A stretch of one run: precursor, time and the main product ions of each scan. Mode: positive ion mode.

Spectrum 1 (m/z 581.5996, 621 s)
185.0851 11
199.0159 13
243.0638 38
259.0071 15
271.0893 20
287.1440 46
331.1658 46
347.0575 28
375.0907 14
405.0737 10
448.8344 12
469.1783 100
509.2448 28
564.2032 14

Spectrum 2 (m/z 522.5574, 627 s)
184.0487 100
184.9858 5
504.3174 85
505.3531 20

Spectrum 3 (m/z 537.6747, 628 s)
235.9941 17
271.0678 24
287.1503 40
331.0819 30
379.8344 20
425.2113 100
459.3323 18
477.2727 57
479.1458 22
498.0252 25
505.3627 21
506.4364 21
509.2238 26
520.2628 25

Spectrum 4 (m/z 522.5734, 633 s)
184.0327 100
184.9962 6
267.1449 3
315.1532 3
391.2436 2
479.9802 2
503.3013 4
504.3416 99
505.3419 25
506.3548 9

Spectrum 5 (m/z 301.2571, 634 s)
132.1470 8
170.9270 21
181.0946 10
209.0529 5
217.9597 4
238.9919 8
244.9996 100
245.9794 5
254.9034 15
271.2720 13
281.0851 40
281.9287 16
282.1505 9
282.3344 9

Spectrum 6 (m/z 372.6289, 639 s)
116.1155 67
265.2640 3
282.2568 33
283.3302 7
300.2625 100
301.2531 22
336.3651 10
354.3374 27
355.3685 11
356.1463 4

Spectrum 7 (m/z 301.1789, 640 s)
109.1356 4
245.0305 3
252.2285 3
254.3179 5
264.2430 5
265.2581 7
270.2745 41
271.0858 7
271.2513 5
280.9781 12
282.2570 100
283.2361 23

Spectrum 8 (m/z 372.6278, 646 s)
116.1149 40
117.1351 6
235.1676 3
265.2259 6
282.2603 26
283.2392 100
284.2153 12
300.2404 53
301.2812 10
310.3742 12
336.2681 3
354.3189 29
355.2556 8
356.0967 10

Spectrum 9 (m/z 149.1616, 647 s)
105.0501 20
105.2749 54
130.9272 46
131.8677 100

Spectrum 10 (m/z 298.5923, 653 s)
123.0523 8
153.0216 4
154.8344 20
160.1468 15
179.8030 31
180.1367 23
181.0527 9
243.1784 9
273.1349 19
279.2466 17
279.7465 16
280.0622 100
281.1781 11
294.8655 4

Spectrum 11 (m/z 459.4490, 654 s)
135.0617 9
153.0743 19
205.1363 31
207.0983 7
219.1108 9
221.1588 5
237.0835 15
238.1678 5
277.1533 11
423.2219 24
424.3168 6
440.3864 9
441.2695 100
442.2714 26

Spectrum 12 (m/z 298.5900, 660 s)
135.1257 3
153.0436 2
180.0412 55
181.0810 2
183.1031 36
184.0480 2
235.1465 2
261.1246 3
279.1666 71
280.0718 100
281.0306 12

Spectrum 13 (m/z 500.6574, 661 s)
236.1356 12
482.3689 100
483.3461 35
484.3728 6
485.2648 5

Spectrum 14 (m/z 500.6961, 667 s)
236.0981 9
335.2728 2
359.1575 10
369.1614 3
406.1630 3
419.2126 5
422.2336 3
463.3361 3
481.2655 6
482.3706 100
483.3956 33
484.2852 4
485.2676 51
492.5922 3

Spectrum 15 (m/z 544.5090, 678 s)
175.0761 10
225.1316 9
239.1743 7
269.1296 49
365.2883 19
375.2940 16
377.3279 100
378.2601 33
393.2684 62
394.3176 12
411.2883 65
412.2872 15
526.3338 16
527.3004 7

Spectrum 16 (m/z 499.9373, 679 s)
244.2016 7
354.1276 7
371.1561 7
372.2092 38
384.2684 6
400.3044 100
401.2822 33
425.2574 6
456.3650 9
468.4833 8
480.3286 29
481.4323 12
482.3929 76
483.3299 19

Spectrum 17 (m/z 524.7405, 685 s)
214.0036 3
228.0376 4
229.0173 3
242.0377 5
426.3087 100
427.2801 28
428.2915 5
450.2849 4
454.2686 4
468.2834 5
482.3246 5
506.3491 13
507.3497 6
509.3376 4

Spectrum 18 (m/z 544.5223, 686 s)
269.1592 26
287.1775 15
319.1630 33
377.2866 100
378.2981 21
393.3157 56
411.2784 38
412.3242 17
444.1559 15
498.2313 20
499.2246 20
525.2963 29
526.2314 20
527.2146 32

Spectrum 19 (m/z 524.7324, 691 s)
181.0864 10
184.0499 17
219.0271 7
301.0898 8
327.1548 26
393.2556 8
426.3264 95
427.2958 24
468.3128 15
505.1461 14
506.3386 100
507.3450 39
508.3936 19
509.3341 22

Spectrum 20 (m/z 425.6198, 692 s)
263.0994 11
265.1207 10
267.1274 9
281.1463 13
285.2465 12
327.1250 11
365.1462 100
366.1344 36
389.2672 30
391.3040 9
406.2598 38
407.2440 90
408.2780 37
409.3256 26

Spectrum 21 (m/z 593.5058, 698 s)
193.0088 16
291.0724 84
292.0466 14
303.2164 90
337.1985 12
351.2684 23
379.3062 33
397.2735 11
519.2734 78
520.2609 35
547.2576 100
548.2435 31
549.2748 15
575.3001 11

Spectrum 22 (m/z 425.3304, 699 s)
239.1205 11
263.1403 14
281.1128 19
283.1702 15
299.1380 28
301.1111 28
365.1902 26
366.3400 10
387.2747 13
389.2454 17
405.2640 100
406.2345 64
407.2618 98
408.3034 17

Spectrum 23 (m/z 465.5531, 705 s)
283.0741 69
324.0533 35
337.1172 42
363.9287 43
372.2094 100
406.3340 46
420.2720 37
421.3996 58
436.1476 79
437.7095 41
447.0253 64
448.1156 44
449.2856 83
460.8987 80

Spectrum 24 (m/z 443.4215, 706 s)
135.0873 21
147.0924 7
149.0757 12
153.1028 44
161.1255 6
205.1152 44
206.0856 7
221.0318 18
277.1685 28
407.2525 48
408.2307 9
424.2057 8
425.2857 100
426.2757 27

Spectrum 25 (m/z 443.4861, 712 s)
135.0721 12
153.0452 17
205.1788 11
221.0101 12
261.0743 27
277.1758 12
301.1580 18
397.3274 13
407.2605 32
408.2237 12
423.2538 11
424.2790 44
425.2363 100
426.2332 16

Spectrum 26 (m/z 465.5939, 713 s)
133.0926 5
177.0221 5
198.8671 5
239.0413 13
283.1325 100
284.1241 7
326.1962 4
338.1604 3
355.0767 5
365.1432 3
419.1594 3
446.2446 5
447.3161 8
449.2228 21

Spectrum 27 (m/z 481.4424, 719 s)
240.1312 7
283.1170 13
353.2010 8
354.1440 4
355.2095 100
356.2295 29
371.1855 37
372.1751 11
383.2159 6
411.2225 20
412.2414 5
463.2760 40
464.2560 12
465.3279 11

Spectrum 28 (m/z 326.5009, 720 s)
183.9277 4
184.2270 4
186.2120 100
187.2316 9
203.1469 6
247.1853 3
268.9818 4
275.2717 3
298.0220 3
302.0521 6
307.1265 12
308.2938 14
309.2874 18
310.0490 9

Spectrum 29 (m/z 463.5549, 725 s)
227.0582 4
241.0372 100
242.0591 12
323.2730 3
335.2443 5
417.9327 3
418.3727 4
419.3054 3
443.1753 3
444.3050 10
445.2943 7
446.3401 6
447.2912 4
460.5506 4

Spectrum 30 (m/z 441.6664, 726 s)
135.1246 6
153.0948 17
205.1521 22
219.0981 27
241.1084 4
277.2113 9
299.1330 7
353.1902 5
395.3437 4
405.2420 42
406.2343 11
421.2329 6
423.2638 100
424.2505 26

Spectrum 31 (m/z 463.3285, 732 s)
241.0366 78
242.0083 19
255.1180 22
305.1110 43
320.0528 20
335.0836 21
352.1218 21
403.4023 23
426.2998 25
427.2780 68
428.3350 37
445.3401 100
446.2825 46
447.1591 28

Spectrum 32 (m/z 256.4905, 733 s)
100.0637 13
102.1091 100
116.1283 70
121.0790 9
130.0999 21
135.1196 8
144.1275 22
149.0910 12
158.0966 11
163.0878 11
172.1979 20
186.0862 24
200.2280 11
214.1518 12

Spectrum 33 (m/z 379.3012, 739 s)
145.1159 28
157.1064 32
159.1203 32
171.0605 26
185.0934 19
213.1741 22
253.1294 100
267.1812 24
269.1858 21
283.2487 22
293.1141 29
295.2005 88
309.1856 70
310.2940 24

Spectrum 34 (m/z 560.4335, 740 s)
285.1682 13
348.3056 13
381.3663 13
383.3153 12
391.2522 35
393.2980 21
399.3071 12
401.3266 30
409.2463 35
410.2376 13
427.2628 100
428.3032 26
542.3092 75
543.3005 22

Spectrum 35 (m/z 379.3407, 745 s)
157.0887 81
159.1177 69
171.0553 95
185.0840 54
239.0963 47
251.1679 74
253.1602 95
254.1426 51
267.2350 36
281.2239 32
293.1881 77
295.2475 100
309.2322 94
332.0582 36

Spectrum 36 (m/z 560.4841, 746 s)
381.3344 37
382.3729 9
391.2411 31
392.2523 11
393.3250 21
401.2744 31
402.2688 13
409.2870 38
427.2799 100
428.3200 30
515.2052 12
516.2822 21
542.3159 74
543.3293 37

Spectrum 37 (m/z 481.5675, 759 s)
319.0532 2
325.0755 4
355.2162 100
356.2012 25
357.2273 3
409.8115 3
453.3284 48
463.2644 7
465.1780 2

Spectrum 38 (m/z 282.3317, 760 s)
109.1326 9
125.1443 11
135.0818 20
149.1100 21
163.1396 18
177.1352 15
184.1615 11
245.2113 12
247.1819 100
248.2076 13
263.2044 50
264.1770 11
265.1969 83
266.2220 11

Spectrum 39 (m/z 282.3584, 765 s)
109.1239 12
135.0923 16
139.1314 11
149.1447 28
163.1042 27
177.1062 13
180.0658 26
191.1978 10
245.2012 18
247.2292 100
248.2399 9
263.1730 58
265.2159 74
266.2366 11

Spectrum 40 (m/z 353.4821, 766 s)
139.0220 15
224.2301 10
244.1156 13
276.2451 21
284.3026 16
306.2722 11
310.3674 18
315.9908 10
324.2999 42
330.0231 10
334.1707 100
335.0239 23
335.2198 22
336.3932 20

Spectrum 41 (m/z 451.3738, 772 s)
149.1464 44
151.0403 30
323.1392 47
324.1953 74
325.2174 100
337.0905 27
369.3184 89
391.1856 30
403.1227 64
432.2091 29
433.3582 47
434.3371 37
435.0458 29
435.3550 35

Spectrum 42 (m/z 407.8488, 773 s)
171.1078 26
173.0880 31
201.0968 28
211.1055 27
229.0905 100
263.1169 57
264.1298 28
265.1339 36
267.1052 35
283.1305 26
339.1593 45
389.2711 57
390.2987 25
391.2948 56

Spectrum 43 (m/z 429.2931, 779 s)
283.1390 7
285.1430 38
286.1563 10
287.1544 6
303.1904 11
315.1122 8
383.3286 36
384.3063 8
393.2891 46
394.2311 11
409.2939 41
410.3234 10
411.2940 100
412.2727 24

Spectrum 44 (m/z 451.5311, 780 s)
150.0786 14
239.0380 24
239.1999 11
283.1411 11
311.1786 16
312.3870 100
313.3726 21
383.1779 12
393.2510 18
415.2151 13
430.0722 17
433.2827 13
434.2727 14
435.3185 31

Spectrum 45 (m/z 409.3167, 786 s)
223.0823 18
225.1215 18
249.1335 13
265.1639 26
267.1692 61
283.1663 28
284.1125 52
285.1484 46
307.1540 18
321.1922 20
365.2892 33
389.2538 40
391.2342 100
392.2370 20

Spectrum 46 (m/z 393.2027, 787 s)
225.1169 19
237.1592 21
249.1277 23
265.0964 59
266.1232 17
267.1367 45
268.1431 26
293.1488 20
307.1928 37
321.2097 43
323.2116 21
335.2908 19
373.2882 53
375.2962 100

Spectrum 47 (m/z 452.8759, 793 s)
172.1594 6
184.1980 4
312.3604 100

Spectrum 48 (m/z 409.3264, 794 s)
199.0952 16
225.0469 17
265.0892 22
267.1389 35
269.1714 14
270.1223 32
283.1147 19
284.1559 44
285.1635 34
296.1115 22
351.2307 16
380.2928 16
390.3062 16
391.2842 100

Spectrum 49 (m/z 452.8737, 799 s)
184.1857 6
296.3638 3
310.3414 10
312.3901 100
313.3683 24
314.3251 2
435.2485 2

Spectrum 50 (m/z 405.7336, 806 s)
201.1035 21
209.1580 28
225.0650 35
237.0497 23
239.1122 22
255.1194 68
263.1474 24
265.1485 28
268.1559 77
277.0778 23
280.1450 22
281.0847 54
283.1804 79
365.2580 100

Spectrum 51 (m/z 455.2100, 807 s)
172.1796 6
312.3724 36
313.3389 100
314.3662 11
317.0370 7
327.1097 6
387.2763 5
397.2289 5
423.2875 10
435.3413 8
436.2517 20
437.3472 18
438.3923 14
453.4754 6

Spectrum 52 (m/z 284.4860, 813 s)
102.1386 17
116.1461 16
121.1017 8
149.1298 11
152.9270 6
157.1788 6
163.1179 8
199.1620 9
247.2225 70
248.1831 9
264.2162 6
265.2585 100
266.2389 16
276.0598 8

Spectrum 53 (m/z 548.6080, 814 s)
282.2797 10
292.2668 100
293.2458 20
300.2900 24
301.3154 5
530.5300 10
531.4734 4

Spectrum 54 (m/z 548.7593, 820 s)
262.2163 3
280.2392 7
282.3034 4
283.2359 4
292.2686 65
293.2517 15
294.2283 100
295.2577 23
298.1928 5
300.2746 14
301.2980 4
530.5275 13
531.7736 3
532.5615 7

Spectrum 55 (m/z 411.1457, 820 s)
211.1089 26
245.1078 31
267.1177 73
269.1138 25
285.1206 71
287.1589 69
315.1926 50
323.2527 25
329.2295 29
341.2361 49
375.3018 31
391.3610 27
393.2832 100
394.3165 37

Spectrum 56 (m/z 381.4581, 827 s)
156.9590 48
160.9906 64
171.0909 38
173.0215 40
215.1073 40
245.1360 68
258.2042 51
295.1414 54
309.2091 36
342.3343 41
363.2184 100
364.2829 56
376.3093 90
377.1785 60

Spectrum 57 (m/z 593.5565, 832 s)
293.1929 5
294.2832 7
313.0605 100
314.1163 16
337.1901 10
341.2640 15
411.3437 8
513.2803 7
556.4691 6
557.4260 7
574.5027 74
575.4640 57
576.4229 16
577.4284 5

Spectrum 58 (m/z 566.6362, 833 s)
341.3014 86
342.2411 21
385.6942 13
386.7450 22
387.2086 100
387.7182 42
388.2178 40
388.7358 12
435.2410 10
507.2191 13
547.3525 15
548.2766 15
549.1821 10
551.4427 18

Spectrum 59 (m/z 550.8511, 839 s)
252.3087 2
282.2329 7
283.2841 4
294.2451 100
295.2919 18
300.2838 16
301.2985 3
532.5558 4

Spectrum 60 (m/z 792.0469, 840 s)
449.2824 4
467.2934 4
491.2768 10
511.2704 50
512.2701 18
513.2552 4
535.2511 100
536.2445 23
537.2145 4
615.4525 21
616.4445 10
619.3856 2
657.5178 2
773.5503 2

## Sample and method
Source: Fungi
Mass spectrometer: amaZon X
Study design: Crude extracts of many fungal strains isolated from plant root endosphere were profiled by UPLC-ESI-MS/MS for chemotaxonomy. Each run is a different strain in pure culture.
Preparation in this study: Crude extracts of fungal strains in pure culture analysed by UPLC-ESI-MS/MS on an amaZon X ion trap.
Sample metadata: method: UPLC-ESI-MS/MS, amaZon X; material: crude extract of pure fungal culture; setting: root endosphere isolate
Data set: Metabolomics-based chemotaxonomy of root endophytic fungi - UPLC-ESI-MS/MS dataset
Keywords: Endophytes, Fungi
